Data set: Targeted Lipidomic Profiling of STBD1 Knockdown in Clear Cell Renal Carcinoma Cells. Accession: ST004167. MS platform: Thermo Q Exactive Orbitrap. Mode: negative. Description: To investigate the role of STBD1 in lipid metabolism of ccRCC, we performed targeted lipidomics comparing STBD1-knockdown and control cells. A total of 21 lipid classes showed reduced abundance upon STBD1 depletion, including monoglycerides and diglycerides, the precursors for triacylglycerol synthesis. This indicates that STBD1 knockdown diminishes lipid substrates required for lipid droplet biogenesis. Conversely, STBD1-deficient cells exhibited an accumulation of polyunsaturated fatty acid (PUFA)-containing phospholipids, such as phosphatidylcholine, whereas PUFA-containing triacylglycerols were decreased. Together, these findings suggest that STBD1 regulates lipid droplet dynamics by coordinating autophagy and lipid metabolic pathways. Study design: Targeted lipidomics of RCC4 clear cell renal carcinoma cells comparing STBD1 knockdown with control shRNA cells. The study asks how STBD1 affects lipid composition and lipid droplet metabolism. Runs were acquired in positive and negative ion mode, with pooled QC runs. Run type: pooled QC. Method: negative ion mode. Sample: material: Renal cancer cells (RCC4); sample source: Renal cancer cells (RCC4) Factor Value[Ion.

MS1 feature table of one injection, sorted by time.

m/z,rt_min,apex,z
414.8050,19.29,3.2e4,-
472.7636,19.29,2.9e4,-
474.7606,19.29,2.2e4,-
280.8269,19.34,2.7e4,-
218.8737,19.34,2.0e4,-
412.8081,19.40,2.8e4,-
293.8233,19.40,2.2e4,-
303.8521,19.43,1.9e4,-
521.1432,19.43,1.6e4,-
383.8652,19.45,1.9e4,-
532.7193,19.50,1.6e4,-
426.8307,19.56,2.1e4,-
470.7666,19.59,2.4e4,-
346.8174,19.59,2.2e4,-
600.7071,19.59,2.2e4,-
548.7829,19.64,3.8e4,-
542.7481,19.64,2.0e4,-
505.1376,19.64,1.7e4,-
416.8020,19.67,1.6e4,-
499.7827,19.67,1.6e4,-
456.1322,19.69,2.4e4,-
643.7894,19.72,1.6e4,-
522.1371,19.80,2.0e4,-
286.8618,19.83,7.0e4,-
721.8060,19.83,1.9e4,-
439.8269,19.83,1.8e4,-
230.8997,19.88,2.9e4,-
443.3016,19.88,1.5e4,-
550.7801,19.91,5.3e4,-
509.8113,19.91,2.2e4,-
633.7606,19.94,1.5e4,-
458.8683,19.96,2.1e4,-
518.1431,19.99,6.3e4,-
552.7770,19.99,2.4e4,-
315.8778,19.99,2.3e4,-
301.8634,19.99,1.9e4,-
630.7930,19.99,1.8e4,-
464.7318,19.99,1.6e4,-
567.7701,19.99,1.6e4,-
503.1407,20.01,2.4e4,-
507.8143,20.01,2.2e4,-
655.8152,20.04,1.5e4,-
288.8588,20.07,6.7e4,-
424.8337,20.07,4.8e4,-
490.1122,20.10,4.9e4,-
540.7511,20.10,3.1e4,-
420.0382,20.10,2.5e4,-
494.8184,20.10,2.4e4,-
487.3223,20.10,2.1e4,-
516.1900,20.10,2.0e4,-
502.1384,20.13,9.4e4,-
490.8243,20.13,7.2e4,-
422.8369,20.13,5.2e4,-
684.7577,20.13,3.3e4,-
668.6944,20.13,1.6e4,-
296.8905,20.15,1.1e5,-
219.8915,20.15,9.0e4,-
312.2054,20.15,4.0e4,-
598.7099,20.15,2.4e4,-
294.9506,20.15,1.8e4,-
511.8844,20.15,1.6e4,-
366.8749,20.18,5.7e4,-
449.8558,20.18,3.4e4,-
517.8433,20.18,3.2e4,-
484.7895,20.18,2.1e4,-
205.8394,20.21,1.5e5,-
432.8655,20.21,1.1e5,-
520.1399,20.21,6.8e4,-
534.1564,20.21,4.5e4,-
482.1663,20.21,4.1e4,-
480.7955,20.21,3.8e4,-
454.1352,20.21,3.0e4,-
484.1632,20.21,2.6e4,-
269.1760,20.21,2.0e4,-
711.7764,20.21,1.7e4,-
588.6811,20.21,1.6e4,-
518.1864,20.21,1.6e4,-
497.1385,20.21,1.5e4,-
311.2020,20.23,1.8e5,-
325.2176,20.23,1.4e5,1
238.9315,20.23,1.1e5,-
229.9204,20.23,1.1e5,-
502.8501,20.23,7.7e4,-
504.1349,20.23,7.0e4,-
626.7992,20.23,5.6e4,-
595.8597,20.23,4.3e4,-
323.9095,20.23,4.1e4,-
356.8462,20.23,3.9e4,-
391.8971,20.23,3.8e4,-
536.1534,20.23,3.7e4,1
608.7389,20.23,3.2e4,-
223.8856,20.23,3.0e4,-
562.8054,20.23,2.6e4,-
381.8682,20.23,2.6e4,-
554.2139,20.23,2.3e4,-
688.7516,20.23,2.2e4,-
734.6844,20.23,1.8e4,-
678.7228,20.23,1.8e4,-
579.8719,20.23,1.8e4,-
652.8020,20.23,1.6e4,-
362.1671,20.23,1.6e4,-
428.0697,20.23,1.5e4,-
596.7128,20.23,1.5e4,-
221.8886,20.26,9.6e4,-
231.9175,20.26,8.1e4,-
492.8213,20.26,6.9e4,-
558.8117,20.26,6.1e4,-
544.1853,20.26,5.5e4,1
686.7548,20.26,4.5e4,-
482.7925,20.26,4.4e4,-
418.0412,20.26,3.7e4,-
754.7423,20.26,3.4e4,-
313.8808,20.26,3.2e4,-
256.7769,20.26,3.0e4,-
620.7643,20.26,2.8e4,-
744.7135,20.26,2.3e4,-
220.8772,20.26,2.3e4,-
575.8019,20.26,2.3e4,-
254.7799,20.26,2.2e4,-
587.8276,20.26,2.1e4,-
516.8268,20.26,2.1e4,-
666.6970,20.26,2.0e4,-
565.7730,20.26,2.0e4,-
674.7286,20.26,1.9e4,-
713.7726,20.26,1.8e4,-
404.7762,20.26,1.8e4,-
812.7005,20.26,1.8e4,-
458.1292,20.26,1.5e4,-
239.1651,20.26,1.5e4,-
207.8364,20.29,1.7e5,-
215.8682,20.29,7.8e4,-
298.8875,20.29,7.7e4,-
560.8087,20.29,6.4e4,-
228.9026,20.29,5.5e4,-
217.8653,20.29,5.3e4,-
618.7674,20.29,4.9e4,-
694.7866,20.29,4.5e4,-
429.8599,20.29,3.7e4,-
473.3064,20.29,3.2e4,1
519.8401,20.29,2.7e4,-
290.8560,20.29,2.6e4,-
606.7416,20.29,2.6e4,-
506.1315,20.29,2.4e4,-
251.7869,20.29,2.0e4,-
420.8969,20.29,1.9e4,-
328.1688,20.29,1.7e4,-
371.8394,20.29,1.7e4,-
272.0962,20.29,1.7e4,-
388.9295,20.29,1.6e4,-
364.8779,20.31,9.2e4,-
434.8625,20.31,8.1e4,-
209.8335,20.31,5.1e4,-
616.7703,20.31,4.2e4,-
243.9530,20.31,4.1e4,-
354.8492,20.31,4.0e4,-
222.8779,20.31,3.8e4,-
585.8309,20.31,3.5e4,-
762.7737,20.31,3.2e4,-
436.0669,20.31,2.8e4,-
519.1459,20.31,2.4e4,-
431.2595,20.31,2.3e4,-
451.8528,20.31,2.3e4,-
305.8491,20.31,2.2e4,-
584.8143,20.31,2.2e4,-
258.7740,20.31,2.0e4,-
216.9338,20.31,1.9e4,-
577.7989,20.31,1.9e4,-
504.8475,20.31,1.7e4,-
642.7728,20.31,1.6e4,-
325.9067,20.31,1.6e4,-
297.8694,20.34,6.1e4,-
676.7257,20.34,3.1e4,-
396.9611,20.34,2.3e4,-
216.8793,20.34,2.2e4,-
746.7103,20.34,1.8e4,-
347.8490,20.34,1.7e4,-
214.1446,20.34,1.7e4,-
233.9145,20.34,1.6e4,-
300.8847,20.34,1.6e4,-
255.9219,20.34,1.6e4,-
358.8433,20.34,1.6e4,-
448.8394,20.34,1.5e4,-
696.7837,20.36,4.3e4,-
309.8952,20.36,3.4e4,-
538.7538,20.36,2.8e4,-
610.7355,20.36,2.3e4,-
354.9144,20.36,2.3e4,-
301.8634,20.36,2.2e4,-
499.3645,20.36,2.2e4,-
822.7299,20.36,1.8e4,-
251.0923,20.36,1.7e4,-
483.8241,20.36,1.6e4,-
297.2076,20.36,1.5e4,-
227.1649,20.36,1.5e4,-
231.9315,20.39,1.7e5,-
249.9703,20.39,8.0e4,-
248.9866,20.39,7.2e4,-
299.8664,20.39,6.2e4,-
263.8897,20.39,4.8e4,-
357.8781,20.39,4.6e4,-
307.8982,20.39,4.2e4,-
493.8528,20.39,4.1e4,-
425.8655,20.39,4.0e4,-
208.0647,20.39,3.4e4,-
202.9393,20.39,3.2e4,-
752.7450,20.39,2.7e4,-
207.1387,20.39,2.6e4,-
359.8756,20.39,2.5e4,-
698.7810,20.39,2.2e4,-
248.9552,20.39,2.1e4,-
446.0957,20.39,2.1e4,-
356.9111,20.39,2.0e4,-
317.9272,20.39,1.8e4,-
248.8452,20.39,1.6e4,-
488.8840,20.39,1.5e4,-
500.8532,20.42,1.2e5,-
568.8405,20.42,1.1e5,-
367.9068,20.42,1.1e5,1
570.8376,20.42,9.7e4,-
376.9036,20.42,7.5e4,-
261.8926,20.42,6.4e4,-
628.7964,20.42,6.1e4,-
219.8451,20.42,5.6e4,-
257.9391,20.42,5.2e4,-
299.9192,20.42,5.1e4,-
401.9257,20.42,5.0e4,-
527.8724,20.42,4.9e4,-
204.9400,20.42,4.6e4,-
459.8847,20.42,4.5e4,-
240.9286,20.42,4.5e4,-
221.8423,20.42,4.4e4,-
764.7707,20.42,3.5e4,-
271.9214,20.42,3.4e4,-
561.8405,20.42,2.9e4,-
653.8174,20.42,2.6e4,-
390.8702,20.42,2.4e4,-
265.9509,20.42,2.4e4,-
206.9421,20.42,2.1e4,-
830.7613,20.42,2.1e4,-
203.9406,20.42,2.1e4,-
219.8784,20.42,2.1e4,-
597.8570,20.42,1.9e4,-
789.7916,20.42,1.8e4,-
514.1636,20.42,1.7e4,-
224.8799,20.42,1.6e4,-
636.8281,20.45,1.2e5,-
704.8154,20.45,1.0e5,-
435.8943,20.45,8.1e4,1
638.8252,20.45,8.0e4,-
503.8819,20.45,7.9e4,-
772.8030,20.45,7.2e4,1
248.9837,20.45,7.0e4,-
840.7895,20.45,5.7e4,-
706.8126,20.45,5.4e4,-
842.7884,20.45,4.4e4,-
571.8692,20.45,3.5e4,-
976.7637,20.45,3.3e4,-
512.1667,20.45,3.3e4,-
497.8473,20.45,3.2e4,-
731.8330,20.45,3.0e4,-
720.7886,20.45,2.7e4,-
255.1601,20.45,2.7e4,-
233.9304,20.45,2.5e4,-
213.0765,20.45,2.4e4,-
430.9261,20.45,2.3e4,-
565.8345,20.45,2.3e4,-
213.0149,20.45,2.2e4,-
765.8033,20.45,2.1e4,-
799.8209,20.45,2.1e4,-
200.9397,20.45,1.5e4,-
239.9492,20.47,1.3e5,-
206.9723,20.47,1.2e5,-
850.8200,20.47,1.1e5,1
507.8762,20.47,1.0e5,-
648.8542,20.47,9.9e4,-
439.8888,20.47,9.4e4,-
371.9013,20.47,8.3e4,-
225.8970,20.47,8.1e4,-
575.8637,20.47,7.7e4,-
643.8509,20.47,7.5e4,-
537.9016,20.47,6.6e4,-
779.8263,20.47,6.4e4,-
594.8431,20.47,5.9e4,-
469.9133,20.47,5.8e4,-
241.9461,20.47,5.5e4,-
741.8630,20.47,5.4e4,-
264.0304,20.47,5.4e4,-
662.8308,20.47,5.0e4,-
333.9385,20.47,4.7e4,-
205.9879,20.47,4.3e4,-
639.8563,20.47,4.1e4,-
988.7931,20.47,3.6e4,-
908.7765,20.47,3.5e4,-
663.8465,20.47,3.3e4,-
201.9404,20.47,3.2e4,-
453.9410,20.47,3.0e4,-
526.8553,20.47,3.0e4,-
227.8940,20.47,2.6e4,-
800.8066,20.47,2.2e4,-
385.9521,20.47,2.0e4,-
831.7792,20.50,1.4e5,-
918.8074,20.50,1.3e5,-
468.8969,20.50,1.3e5,-
808.8347,20.50,1.3e5,1
580.8665,20.50,1.2e5,-
581.5130,20.50,1.1e5,-
944.8102,20.50,1.0e5,1
213.8250,20.50,8.9e4,-
211.8268,20.50,8.5e4,-
605.8895,20.50,8.1e4,-
402.8851,20.50,7.5e4,-
1054.7815,20.50,7.5e4,-
711.8379,20.50,6.9e4,1
215.8245,20.50,5.9e4,-
404.8821,20.50,5.6e4,-
847.8129,20.50,5.6e4,1
400.9094,20.50,5.0e4,-
730.8190,20.50,5.0e4,-
1122.7672,20.50,4.9e4,-
824.8135,20.50,4.5e4,-
775.8314,20.50,4.2e4,-
915.8009,20.50,3.7e4,-
387.1148,20.50,3.6e4,-
707.8436,20.50,3.5e4,-
332.9222,20.50,3.1e4,-
247.9828,20.50,3.0e4,-
664.8292,20.50,2.9e4,-
778.8167,20.50,2.3e4,-
672.8595,20.52,1.9e5,-
604.8722,20.52,1.7e5,-
536.8846,20.52,1.5e5,-
740.8470,20.52,1.4e5,-
876.8230,20.52,1.3e5,1
1132.7987,20.52,1.3e5,-
582.8813,20.52,1.2e5,-
786.8431,20.52,7.6e4,-
1012.7975,20.52,6.8e4,1
1080.7853,20.52,5.7e4,-
922.8183,20.52,5.1e4,1
753.8524,20.52,5.1e4,-
991.8081,20.52,4.8e4,-
920.8079,20.52,4.5e4,-
1268.7723,20.52,4.1e4,-
694.8615,20.52,3.6e4,-
362.9404,20.52,3.6e4,-
698.8670,20.52,3.6e4,-
830.8357,20.52,3.6e4,-
1148.7699,20.52,3.2e4,-
800.8479,20.52,3.2e4,-
203.0598,20.52,3.2e4,-
756.8269,20.52,3.0e4,-
898.3217,20.52,2.9e4,-
680.8513,20.52,2.5e4,-
838.8510,20.52,2.5e4,-
732.8170,20.52,2.3e4,-
817.8245,20.52,2.1e4,-
248.9521,20.52,1.9e4,-
870.8043,20.52,1.9e4,-
200.7333,20.52,1.8e4,-
1064.8101,20.55,1.4e5,-
758.8668,20.55,1.0e5,-
650.8685,20.55,9.3e4,1
718.8560,20.55,9.2e4,1
986.7943,20.55,8.8e4,1
854.8308,20.55,7.8e4,-
1200.7853,20.55,7.3e4,-
855.8345,20.55,7.3e4,-
787.8465,20.55,7.1e4,1
852.8215,20.55,6.7e4,-
690.8798,20.55,5.9e4,-
834.8415,20.55,5.7e4,-
821.8408,20.55,5.1e4,-
673.8758,20.55,5.0e4,-
1336.7586,20.55,3.2e4,-
793.3626,20.55,3.0e4,-
498.9146,20.55,2.8e4,-
1071.7667,20.55,2.8e4,-
1124.7696,20.55,2.6e4,-
960.7903,20.55,2.6e4,-
647.8588,20.55,2.6e4,-
770.8639,20.55,2.3e4,-
1190.7560,20.55,2.2e4,-
222.9695,20.55,2.0e4,-
702.8767,20.55,2.0e4,-
750.8438,20.55,1.6e4,-
894.8430,20.58,9.4e4,-
962.8292,20.58,5.5e4,-
990.8055,20.58,4.5e4,-
823.8453,20.58,4.1e4,-
566.9020,20.58,3.2e4,-
634.8899,20.58,2.7e4,-
857.8388,20.58,2.4e4,-
1028.7735,20.58,2.3e4,-
755.8583,20.58,2.3e4,-
732.8609,20.58,2.2e4,-
248.9557,20.58,2.1e4,-
255.1240,20.58,1.9e4,-
622.8923,20.58,1.6e4,-
826.8552,20.60,7.0e4,-
1138.7514,20.60,3.6e4,-
